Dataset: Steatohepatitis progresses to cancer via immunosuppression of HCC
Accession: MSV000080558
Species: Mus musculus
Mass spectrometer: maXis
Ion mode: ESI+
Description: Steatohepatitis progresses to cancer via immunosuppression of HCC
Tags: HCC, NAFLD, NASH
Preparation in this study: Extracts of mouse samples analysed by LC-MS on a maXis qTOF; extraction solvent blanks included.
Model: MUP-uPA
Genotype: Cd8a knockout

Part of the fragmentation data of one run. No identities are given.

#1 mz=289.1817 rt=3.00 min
[81.0689: 15%, 105.0695: 15%, 110.0702: 17%, 135.0786: 16%, 144.0681: 25%, 147.0809: 15%, 173.0955: 13%, 270.1373: 17%, 271.1710: 14%, 289.1829: 100%]

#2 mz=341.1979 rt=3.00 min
[116.0717: 69%, 119.0880: 37%, 137.0604: 38%, 151.0765: 35%, 228.1304: 35%, 230.1446: 70%, 305.1748: 45%, 323.1814: 49%, 339.1940: 36%, 341.2009: 100%]

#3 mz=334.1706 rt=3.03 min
[93.0698: 10%, 126.0266: 11%, 135.1184: 12%, 221.1544: 10%, 281.1702: 11%, 288.1650: 15%, 289.1647: 13%, 316.1585: 11%, 332.2439: 10%, 334.1734: 100%]

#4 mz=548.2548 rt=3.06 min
[157.0771: 9%, 175.0879: 16%, 185.0704: 8%, 201.1049: 9%, 213.1240: 9%, 300.1431: 9%, 302.1526: 33%, 417.2172: 15%, 546.2708: 9%, 548.2538: 100%]

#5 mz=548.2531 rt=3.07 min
[104.0521: 15%, 159.0931: 12%, 175.0888: 33%, 201.1084: 16%, 229.1066: 12%, 300.1365: 25%, 302.1458: 25%, 303.1557: 9%, 417.2111: 19%, 548.2578: 100%]

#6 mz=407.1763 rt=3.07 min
[133.1025: 37%, 136.0784: 34%, 174.0237: 38%, 249.1529: 57%, 291.1985: 52%, 307.1911: 68%, 309.2115: 65%, 311.2186: 33%, 325.2057: 100%, 327.2173: 47%]

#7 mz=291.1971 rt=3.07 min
[86.0960: 26%, 95.0832: 45%, 113.0982: 39%, 121.0635: 25%, 133.1037: 32%, 147.1188: 42%, 156.1084: 26%, 186.1330: 26%, 272.1868: 33%, 291.1978: 100%]

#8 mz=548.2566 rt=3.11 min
[104.0526: 11%, 175.0884: 19%, 201.1082: 14%, 272.1412: 11%, 302.1550: 41%, 417.2121: 21%, 545.2922: 12%, 546.2128: 13%, 546.2409: 10%, 548.2565: 100%]

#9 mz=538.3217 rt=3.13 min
[116.0692: 6%, 213.1255: 100%, 214.1272: 18%, 215.1398: 5%, 227.1375: 9%, 326.2116: 21%, 403.1939: 4%, 423.1931: 5%, 535.2620: 8%, 536.3436: 4%]

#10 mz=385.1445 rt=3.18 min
[98.0607: 14%, 116.0714: 45%, 124.0766: 15%, 126.0581: 26%, 180.1040: 100%, 245.1302: 21%, 273.1253: 13%, 303.1736: 53%, 304.1772: 17%, 383.2065: 12%]

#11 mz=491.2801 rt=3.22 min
[86.0966: 7%, 145.0622: 76%, 146.0641: 8%, 259.1049: 7%, 281.1550: 7%, 295.2269: 8%, 412.2311: 7%, 488.2672: 8%, 489.2727: 19%, 491.2784: 100%]

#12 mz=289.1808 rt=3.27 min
[95.0485: 10%, 133.0605: 8%, 133.1045: 9%, 145.1079: 9%, 147.0819: 19%, 160.9994: 10%, 214.2079: 9%, 271.1620: 9%, 272.1316: 9%, 289.1806: 100%]

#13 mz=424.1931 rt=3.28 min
[120.0815: 16%, 168.1415: 16%, 180.1039: 96%, 196.1373: 23%, 289.1827: 15%, 291.1969: 17%, 301.1556: 18%, 303.1732: 100%, 304.1717: 37%, 325.2054: 53%]

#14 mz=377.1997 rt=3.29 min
[116.0720: 94%, 120.0816: 90%, 146.0321: 77%, 212.0909: 68%, 229.1582: 75%, 293.2121: 84%, 295.2317: 99%, 375.1528: 100%, 375.1989: 93%, 377.1950: 69%]

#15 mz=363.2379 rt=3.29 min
[116.0709: 21%, 193.1359: 23%, 221.1296: 47%, 279.1353: 80%, 280.1397: 20%, 291.1978: 19%, 297.1457: 52%, 343.1343: 100%, 344.1372: 31%, 361.1396: 19%]

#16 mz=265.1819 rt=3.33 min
[97.0616: 21%, 107.0827: 21%, 113.0592: 30%, 125.0636: 28%, 145.1054: 35%, 153.1324: 34%, 163.1512: 30%, 187.1524: 27%, 247.1761: 24%, 265.1835: 100%]

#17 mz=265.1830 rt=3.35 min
[81.0706: 15%, 109.1018: 14%, 130.0661: 16%, 135.1156: 15%, 137.0964: 20%, 145.1041: 17%, 187.1513: 15%, 229.1455: 23%, 247.1676: 31%, 265.1830: 100%]

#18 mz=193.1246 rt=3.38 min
[95.0482: 7%, 109.0648: 9%, 119.0824: 12%, 131.0847: 9%, 133.1007: 6%, 147.1206: 33%, 149.0988: 13%, 157.1012: 22%, 175.1131: 34%, 193.1251: 100%]

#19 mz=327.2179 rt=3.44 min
[105.0696: 56%, 137.0986: 51%, 254.1228: 49%, 282.1148: 56%, 289.1860: 98%, 291.1932: 100%, 309.2064: 59%, 310.1127: 63%, 311.2923: 49%, 327.2165: 63%]

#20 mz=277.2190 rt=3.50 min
[107.0894: 7%, 119.0887: 7%, 147.1187: 6%, 163.1530: 14%, 181.1167: 6%, 212.0876: 6%, 241.1264: 11%, 248.8251: 9%, 275.2036: 7%, 277.2205: 100%]

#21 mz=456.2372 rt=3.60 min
[116.0712: 100%, 161.0993: 11%, 181.1263: 14%, 209.1212: 18%, 214.1510: 10%, 341.1752: 30%, 421.2630: 11%, 454.1754: 12%, 454.2799: 14%, 456.2333: 17%]

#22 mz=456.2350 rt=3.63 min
[116.0718: 100%, 182.1192: 6%, 196.0976: 8%, 209.1185: 15%, 227.1300: 13%, 313.1747: 8%, 341.1725: 46%, 342.1769: 8%, 453.2284: 8%, 454.2196: 12%]

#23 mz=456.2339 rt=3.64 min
[116.0711: 100%, 117.0748: 7%, 209.1193: 9%, 214.1096: 6%, 215.1428: 8%, 313.1776: 13%, 341.1734: 45%, 342.1752: 9%, 454.2496: 7%, 456.2361: 15%]

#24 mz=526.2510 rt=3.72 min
[104.0552: 12%, 133.0328: 19%, 150.0596: 100%, 151.0630: 10%, 152.0584: 4%, 217.1329: 7%, 279.2329: 17%, 476.2370: 4%, 523.3105: 5%, 524.2582: 4%]

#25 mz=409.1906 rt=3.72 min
[81.0691: 26%, 115.0399: 36%, 123.0805: 25%, 133.0995: 33%, 221.1578: 75%, 227.1143: 26%, 237.1506: 29%, 239.1685: 100%, 353.2524: 31%, 375.1868: 35%]

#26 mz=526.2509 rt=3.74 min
[104.0530: 8%, 133.0331: 13%, 150.0599: 100%, 152.0555: 6%, 177.1292: 5%, 213.1236: 7%, 279.2358: 22%, 523.2343: 5%, 524.2434: 8%, 524.3057: 5%]

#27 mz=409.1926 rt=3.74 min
[221.1545: 84%, 237.1516: 76%, 239.1683: 68%, 291.1950: 64%, 293.2132: 83%, 309.2095: 53%, 353.2507: 55%, 371.2581: 100%, 389.2696: 55%, 407.2814: 76%]

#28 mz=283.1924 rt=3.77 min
[110.0735: 12%, 123.0823: 17%, 127.0521: 14%, 149.0929: 22%, 155.1016: 17%, 213.0880: 13%, 250.1471: 15%, 275.2644: 14%, 281.2078: 14%, 283.1943: 100%]

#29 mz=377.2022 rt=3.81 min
[109.1033: 30%, 133.1022: 29%, 179.1457: 29%, 189.1126: 29%, 245.1387: 65%, 277.2160: 51%, 295.2299: 100%, 296.2311: 36%, 359.1877: 27%, 375.2185: 31%]

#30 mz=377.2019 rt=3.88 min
[99.0810: 39%, 151.1118: 22%, 161.1333: 32%, 179.1441: 32%, 227.1290: 14%, 245.1382: 14%, 259.2058: 15%, 277.2183: 100%, 295.2296: 85%, 296.2338: 17%]

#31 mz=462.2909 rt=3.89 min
[104.0543: 19%, 116.0724: 11%, 133.0345: 20%, 139.1133: 8%, 150.0606: 100%, 152.0640: 8%, 189.1142: 10%, 277.2213: 9%, 444.2342: 9%, 460.3064: 11%]

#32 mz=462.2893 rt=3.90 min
[133.0347: 27%, 133.1012: 10%, 139.1134: 11%, 150.0606: 100%, 152.0565: 10%, 185.0801: 10%, 226.1434: 10%, 237.1521: 10%, 385.2086: 10%, 444.2545: 13%]

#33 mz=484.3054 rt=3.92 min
[203.0520: 33%, 243.0888: 15%, 277.2221: 17%, 295.2318: 25%, 359.1629: 61%, 360.1663: 14%, 481.2677: 17%, 482.2300: 18%, 482.2748: 27%, 484.3008: 100%]

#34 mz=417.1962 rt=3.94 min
[181.0856: 27%, 238.1793: 32%, 256.1881: 25%, 317.2115: 33%, 319.2265: 100%, 335.2209: 27%, 400.2688: 24%, 415.2315: 31%, 415.2801: 42%, 417.1928: 74%]

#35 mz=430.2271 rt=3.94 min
[146.0275: 31%, 147.1175: 16%, 166.0880: 18%, 193.1230: 28%, 313.1593: 30%, 412.2290: 29%, 414.2450: 24%, 428.2142: 57%, 428.3038: 20%, 430.2251: 100%]

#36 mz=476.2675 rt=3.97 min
[130.0508: 100%, 247.0884: 10%, 351.1880: 9%, 369.1964: 12%, 396.3130: 14%, 414.3185: 19%, 451.1689: 33%, 452.1716: 7%, 474.2647: 9%, 476.2676: 39%]

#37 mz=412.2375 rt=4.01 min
[151.1168: 17%, 213.1269: 31%, 277.2183: 73%, 279.2345: 100%, 280.2341: 15%, 295.2266: 55%, 375.2160: 17%, 377.1956: 15%, 394.2293: 18%, 410.2178: 19%]

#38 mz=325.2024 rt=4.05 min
[83.0488: 12%, 133.1046: 12%, 139.1124: 11%, 151.1112: 11%, 289.1796: 13%, 291.1971: 27%, 309.2007: 19%, 323.1777: 14%, 323.2112: 12%, 325.1993: 100%]

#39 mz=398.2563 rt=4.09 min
[116.0746: 53%, 170.1190: 62%, 180.1503: 61%, 189.1167: 55%, 363.2054: 48%, 378.2152: 52%, 379.1782: 51%, 382.2246: 90%, 396.2220: 55%, 398.2612: 100%]

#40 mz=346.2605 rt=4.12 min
[117.0372: 32%, 125.0982: 33%, 153.0897: 21%, 155.1057: 25%, 160.1353: 32%, 291.2002: 22%, 309.2125: 26%, 327.1751: 20%, 327.2352: 35%, 346.2600: 100%]

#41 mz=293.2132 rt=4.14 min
[107.0838: 14%, 109.0656: 9%, 129.0705: 10%, 151.1143: 31%, 159.1179: 12%, 232.1265: 17%, 275.2083: 36%, 277.2159: 16%, 291.1939: 10%, 293.2158: 100%]

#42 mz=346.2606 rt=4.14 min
[99.0794: 13%, 117.0389: 24%, 160.1360: 18%, 177.1351: 14%, 214.0908: 20%, 291.2019: 22%, 309.2096: 37%, 331.1925: 15%, 344.3145: 14%, 346.2635: 100%]

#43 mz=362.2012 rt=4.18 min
[91.0576: 23%, 125.1039: 24%, 203.1449: 27%, 222.1532: 23%, 270.1544: 21%, 288.1592: 28%, 343.2278: 26%, 346.1716: 39%, 360.1811: 39%, 362.2032: 100%]

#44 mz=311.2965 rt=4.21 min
[139.1129: 72%, 145.1030: 65%, 193.1280: 89%, 247.2493: 71%, 263.2423: 78%, 265.2565: 87%, 291.1952: 90%, 293.2165: 96%, 309.2090: 100%, 311.3009: 79%]

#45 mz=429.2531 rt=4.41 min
[119.0867: 52%, 145.1001: 59%, 214.0942: 57%, 232.1010: 58%, 275.2043: 61%, 293.2100: 50%, 409.2203: 54%, 414.2365: 87%, 427.2106: 68%, 429.2521: 100%]

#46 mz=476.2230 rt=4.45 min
[116.0700: 17%, 117.0383: 65%, 171.1159: 14%, 186.0994: 24%, 213.1248: 20%, 214.0928: 100%, 361.1611: 72%, 362.1653: 19%, 456.2548: 14%, 476.2281: 27%]

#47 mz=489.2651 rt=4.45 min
[293.2124: 12%, 351.1866: 20%, 367.1818: 12%, 369.1987: 28%, 371.2613: 100%, 372.2582: 13%, 449.1604: 11%, 471.2607: 13%, 487.2517: 14%, 489.2655: 77%]

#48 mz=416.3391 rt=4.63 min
[102.0923: 5%, 247.1702: 1%, 293.2133: 1%, 379.2098: 1%, 396.2276: 1%, 397.2298: 2%, 398.2603: 2%, 414.2355: 9%, 414.3229: 33%, 416.3390: 100%]

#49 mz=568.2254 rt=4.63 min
[393.2132: 17%, 411.2241: 44%, 429.2329: 34%, 430.2310: 11%, 447.2444: 22%, 448.2485: 11%, 527.1986: 67%, 528.2014: 12%, 545.2108: 100%, 546.2103: 20%]

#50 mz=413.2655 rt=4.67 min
[81.0709: 9%, 102.0901: 15%, 137.0647: 7%, 149.1340: 8%, 237.1900: 7%, 275.2004: 9%, 297.2454: 9%, 377.2053: 10%, 411.2489: 16%, 413.2664: 100%]

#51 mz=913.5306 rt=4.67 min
[353.2513: 61%, 355.2659: 51%, 371.2617: 100%, 372.2606: 20%, 373.2751: 44%, 374.2773: 19%, 389.2690: 61%, 407.2818: 39%, 425.2921: 31%, 815.5698: 32%]

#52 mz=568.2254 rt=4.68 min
[393.2125: 31%, 411.2213: 61%, 412.2214: 14%, 429.2340: 39%, 447.2453: 29%, 509.1936: 17%, 527.1990: 82%, 528.2025: 19%, 545.2097: 100%, 546.2139: 19%]

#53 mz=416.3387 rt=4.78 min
[227.1311: 6%, 293.2137: 6%, 311.2082: 5%, 368.2217: 4%, 396.2245: 6%, 397.2232: 6%, 397.3056: 4%, 414.2330: 47%, 414.3217: 43%, 416.3386: 100%]

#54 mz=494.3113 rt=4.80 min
[145.1040: 51%, 223.1325: 57%, 277.2153: 53%, 293.2166: 60%, 312.2106: 59%, 376.2095: 74%, 457.2998: 56%, 476.3041: 100%, 491.3288: 51%, 492.2591: 72%]

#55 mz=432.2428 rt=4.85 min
[146.0285: 57%, 228.1044: 14%, 244.1412: 13%, 293.2148: 14%, 314.1469: 10%, 412.2190: 8%, 414.2315: 40%, 430.2304: 30%, 430.3172: 15%, 432.2432: 100%]

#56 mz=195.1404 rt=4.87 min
[81.0696: 28%, 93.0703: 27%, 97.0633: 23%, 121.1036: 24%, 133.1036: 20%, 135.1183: 21%, 139.0534: 16%, 147.1255: 14%, 167.1349: 16%, 195.1367: 100%]

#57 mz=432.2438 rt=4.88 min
[100.0234: 8%, 146.0289: 91%, 201.0968: 8%, 228.1081: 12%, 293.2166: 11%, 314.1446: 9%, 412.2178: 9%, 414.2317: 24%, 430.2274: 39%, 432.2435: 100%]

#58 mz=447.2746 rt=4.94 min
[133.1016: 9%, 209.1225: 11%, 276.1980: 8%, 411.2906: 8%, 413.3058: 14%, 428.2627: 9%, 445.2369: 17%, 445.2953: 15%, 445.3323: 9%, 447.2731: 100%]

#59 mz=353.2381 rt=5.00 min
[133.1053: 12%, 153.0928: 14%, 161.1316: 9%, 179.1090: 10%, 229.2032: 9%, 271.1740: 10%, 273.1908: 9%, 325.1733: 9%, 351.2186: 55%, 353.2372: 100%]

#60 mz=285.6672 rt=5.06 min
[215.1214: 22%, 224.1268: 51%, 233.1321: 66%, 242.1369: 90%, 251.1429: 86%, 257.2492: 17%, 260.1483: 100%, 263.1509: 16%, 272.1569: 38%, 274.1600: 22%]

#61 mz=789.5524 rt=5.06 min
[253.1972: 22%, 327.2369: 100%, 328.2354: 29%, 345.2446: 78%, 346.2475: 16%, 355.2625: 33%, 363.2538: 51%, 373.2714: 22%, 381.2634: 13%, 789.5533: 29%]

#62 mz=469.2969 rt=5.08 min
[355.2661: 79%, 401.2556: 43%, 419.2690: 44%, 429.2326: 75%, 447.2461: 75%, 457.7874: 66%, 458.2860: 46%, 465.2555: 100%, 467.2260: 40%, 467.3004: 46%]

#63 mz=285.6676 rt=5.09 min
[215.1208: 41%, 224.1245: 55%, 231.0958: 16%, 233.1344: 100%, 242.1449: 25%, 251.1400: 28%, 257.2468: 15%, 260.1466: 48%, 272.1604: 21%, 283.1601: 16%]

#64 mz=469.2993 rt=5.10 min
[355.2668: 100%, 371.2585: 65%, 410.2631: 39%, 419.2639: 63%, 429.2331: 56%, 446.2840: 39%, 447.2440: 62%, 457.7866: 61%, 458.2954: 39%, 465.2547: 60%]

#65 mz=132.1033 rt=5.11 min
[86.0971: 100%, 113.9647: 4%, 116.0720: 4%, 132.1048: 71%]

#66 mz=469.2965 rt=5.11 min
[355.2642: 74%, 371.2585: 68%, 419.2591: 75%, 419.7707: 58%, 429.2353: 98%, 431.2813: 56%, 446.2756: 63%, 447.2506: 100%, 457.7880: 63%, 465.2537: 54%]

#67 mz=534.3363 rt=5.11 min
[221.1274: 32%, 245.1221: 29%, 344.2236: 66%, 362.2334: 85%, 363.2340: 32%, 465.2540: 37%, 531.3082: 66%, 532.2825: 34%, 532.3370: 48%, 534.3430: 100%]

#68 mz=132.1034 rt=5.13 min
[86.0963: 100%, 87.1010: 10%, 115.0548: 5%, 132.1034: 76%]

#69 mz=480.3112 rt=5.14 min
[117.0703: 61%, 167.1125: 61%, 355.2650: 48%, 433.2674: 52%, 461.2725: 45%, 463.2832: 55%, 463.3185: 52%, 466.3559: 58%, 478.3039: 76%, 480.3173: 100%]

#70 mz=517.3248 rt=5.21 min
[133.1019: 42%, 188.0743: 50%, 460.2839: 100%, 461.2868: 63%, 478.2976: 45%, 482.2903: 46%, 499.3127: 60%, 514.3458: 46%, 515.3276: 47%, 517.3236: 87%]

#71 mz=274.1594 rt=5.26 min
[95.0502: 27%, 95.0864: 29%, 111.0450: 29%, 163.1155: 29%, 209.1119: 29%, 215.1198: 40%, 224.1312: 52%, 227.1315: 100%, 233.1315: 26%, 251.1447: 29%]

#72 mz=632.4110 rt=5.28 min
[175.1141: 6%, 293.2101: 7%, 355.2664: 10%, 411.2194: 9%, 429.2324: 19%, 447.2464: 25%, 448.2414: 10%, 465.2509: 6%, 629.3614: 8%, 632.4175: 100%]

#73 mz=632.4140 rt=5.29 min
[355.2669: 26%, 373.2831: 12%, 429.2334: 22%, 437.2888: 11%, 447.2448: 38%, 465.2494: 10%, 614.4166: 12%, 629.3403: 15%, 630.3853: 12%, 632.4098: 100%]

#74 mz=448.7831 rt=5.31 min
[355.2684: 70%, 410.2632: 30%, 411.2294: 31%, 419.2650: 29%, 428.2661: 27%, 429.2375: 42%, 430.2316: 31%, 446.2835: 70%, 446.7900: 53%, 447.2481: 100%]

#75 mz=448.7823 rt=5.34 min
[159.1171: 52%, 355.2635: 100%, 411.2242: 69%, 419.2613: 68%, 419.7655: 40%, 428.2720: 67%, 429.2431: 43%, 437.2785: 94%, 446.2777: 56%, 447.2429: 96%]

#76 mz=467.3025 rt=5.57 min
[93.0676: 84%, 121.1014: 57%, 293.2167: 69%, 371.2646: 60%, 429.2562: 57%, 447.2850: 69%, 449.2780: 70%, 465.2561: 100%, 465.3002: 98%, 465.3375: 70%]

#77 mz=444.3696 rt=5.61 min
[99.0790: 3%, 102.0895: 3%, 145.1024: 3%, 185.1381: 3%, 201.1250: 5%, 298.1951: 3%, 428.2535: 3%, 442.2972: 4%, 442.3621: 3%, 444.3703: 100%]

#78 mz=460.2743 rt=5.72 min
[162.1149: 94%, 163.1154: 14%, 232.1044: 10%, 290.2128: 71%, 291.2184: 24%, 326.2391: 8%, 400.1824: 10%, 442.2615: 18%, 458.2765: 14%, 460.2746: 100%]

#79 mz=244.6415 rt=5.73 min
[163.1222: 9%, 179.0866: 12%, 186.1755: 7%, 195.9093: 9%, 203.1073: 7%, 210.1525: 8%, 213.2219: 8%, 224.1267: 51%, 233.1316: 89%, 242.1378: 100%]

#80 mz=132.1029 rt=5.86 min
[86.0968: 100%, 102.0212: 4%, 113.9632: 2%, 132.1036: 78%]

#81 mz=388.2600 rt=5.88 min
[123.1160: 33%, 173.0994: 42%, 353.2437: 44%, 355.2671: 74%, 369.2391: 84%, 370.2599: 41%, 371.2513: 51%, 373.2799: 100%, 386.2854: 45%, 388.2608: 67%]

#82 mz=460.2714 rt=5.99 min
[146.0306: 34%, 233.1619: 23%, 275.2004: 19%, 379.2409: 17%, 407.2364: 18%, 441.3303: 20%, 458.2613: 20%, 458.3006: 18%, 458.3621: 18%, 460.2758: 100%]

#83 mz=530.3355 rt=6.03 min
[170.1158: 20%, 237.1487: 32%, 239.1730: 34%, 324.2187: 51%, 342.2289: 62%, 343.2338: 23%, 414.2533: 35%, 512.3323: 30%, 528.3267: 21%, 530.3301: 100%]

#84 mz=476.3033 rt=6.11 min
[121.1029: 55%, 149.1343: 52%, 151.1162: 47%, 295.2358: 55%, 312.2006: 97%, 376.2170: 88%, 377.2107: 63%, 459.2424: 48%, 474.3247: 100%, 474.3529: 64%]

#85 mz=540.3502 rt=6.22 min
[142.0290: 100%, 221.1544: 15%, 399.3287: 24%, 519.3244: 13%, 520.3372: 12%, 521.3362: 12%, 525.2793: 12%, 537.3074: 15%, 537.3453: 30%, 540.3508: 18%]

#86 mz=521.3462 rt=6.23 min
[215.1831: 31%, 355.2679: 33%, 413.2346: 33%, 467.2677: 36%, 487.3365: 33%, 495.2706: 43%, 503.3437: 38%, 518.3114: 45%, 518.3484: 43%, 519.3320: 100%]

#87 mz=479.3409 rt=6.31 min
[95.0866: 74%, 125.0977: 49%, 189.1254: 71%, 279.2340: 80%, 300.2892: 56%, 318.3050: 94%, 445.3279: 57%, 459.3318: 60%, 461.3295: 70%, 477.2911: 100%]

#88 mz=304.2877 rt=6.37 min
[79.0528: 7%, 113.0626: 7%, 132.0918: 8%, 146.1631: 7%, 241.1955: 7%, 268.2650: 26%, 269.2667: 8%, 286.2686: 16%, 287.2019: 15%, 304.2891: 100%]

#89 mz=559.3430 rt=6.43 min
[85.0272: 9%, 135.0809: 8%, 147.1189: 9%, 157.1040: 7%, 203.1419: 9%, 319.2385: 7%, 337.2380: 9%, 521.3538: 8%, 556.3165: 9%, 559.3401: 100%]

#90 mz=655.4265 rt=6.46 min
[275.2013: 48%, 277.2195: 48%, 279.2344: 84%, 293.2186: 73%, 555.4478: 46%, 573.4473: 58%, 652.3018: 51%, 652.4182: 65%, 653.4198: 67%, 655.4269: 100%]

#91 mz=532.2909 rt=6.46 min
[116.0730: 68%, 118.0863: 100%, 119.0877: 85%, 121.1033: 35%, 133.0693: 34%, 173.1006: 33%, 239.1696: 34%, 251.2032: 43%, 499.3779: 41%, 517.3127: 35%]

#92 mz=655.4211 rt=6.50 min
[277.2184: 64%, 279.2381: 25%, 295.2343: 34%, 459.3471: 26%, 555.4350: 26%, 635.4308: 24%, 652.3586: 30%, 652.4264: 27%, 653.4127: 47%, 655.4275: 100%]

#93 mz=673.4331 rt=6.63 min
[131.0719: 48%, 277.2167: 100%, 279.2359: 54%, 295.2298: 68%, 311.2287: 45%, 573.4551: 67%, 637.4052: 44%, 670.4333: 43%, 671.4188: 85%, 673.4230: 52%]

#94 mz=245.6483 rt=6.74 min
[81.0675: 45%, 106.0744: 52%, 107.0861: 52%, 145.1031: 42%, 201.0180: 44%, 216.1225: 45%, 225.1322: 100%, 227.1358: 86%, 234.1412: 92%, 237.0959: 44%]

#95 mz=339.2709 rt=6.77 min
[97.0675: 7%, 187.1487: 9%, 213.1613: 8%, 227.1817: 8%, 241.1964: 8%, 279.2068: 8%, 295.2484: 8%, 321.2574: 41%, 322.2560: 16%, 339.2727: 100%]

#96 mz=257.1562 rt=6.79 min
[95.0850: 22%, 107.0854: 23%, 109.1036: 26%, 184.0948: 35%, 225.1351: 95%, 233.1337: 53%, 234.1405: 92%, 237.1462: 43%, 243.1450: 34%, 246.1525: 100%]

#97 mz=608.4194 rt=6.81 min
[357.2800: 100%, 358.2848: 23%, 395.2278: 29%, 431.2434: 43%, 449.2636: 37%, 467.2619: 24%, 605.3581: 28%, 605.3874: 34%, 606.3743: 28%, 608.4228: 79%]

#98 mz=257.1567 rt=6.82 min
[93.0656: 21%, 109.1030: 32%, 164.0794: 35%, 170.0844: 32%, 216.1286: 28%, 225.1337: 100%, 233.1328: 23%, 234.1414: 98%, 237.1443: 34%, 246.1543: 97%]

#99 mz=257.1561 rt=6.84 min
[81.0762: 13%, 191.1053: 15%, 197.1048: 18%, 216.1272: 12%, 225.1352: 100%, 233.1349: 14%, 234.1420: 39%, 237.1464: 16%, 246.1481: 53%, 255.1513: 11%]

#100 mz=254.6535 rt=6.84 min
[81.0692: 20%, 107.0874: 38%, 147.1181: 19%, 175.1507: 23%, 184.0983: 20%, 216.1277: 36%, 225.1355: 100%, 234.1422: 62%, 243.1494: 28%, 246.1492: 44%]
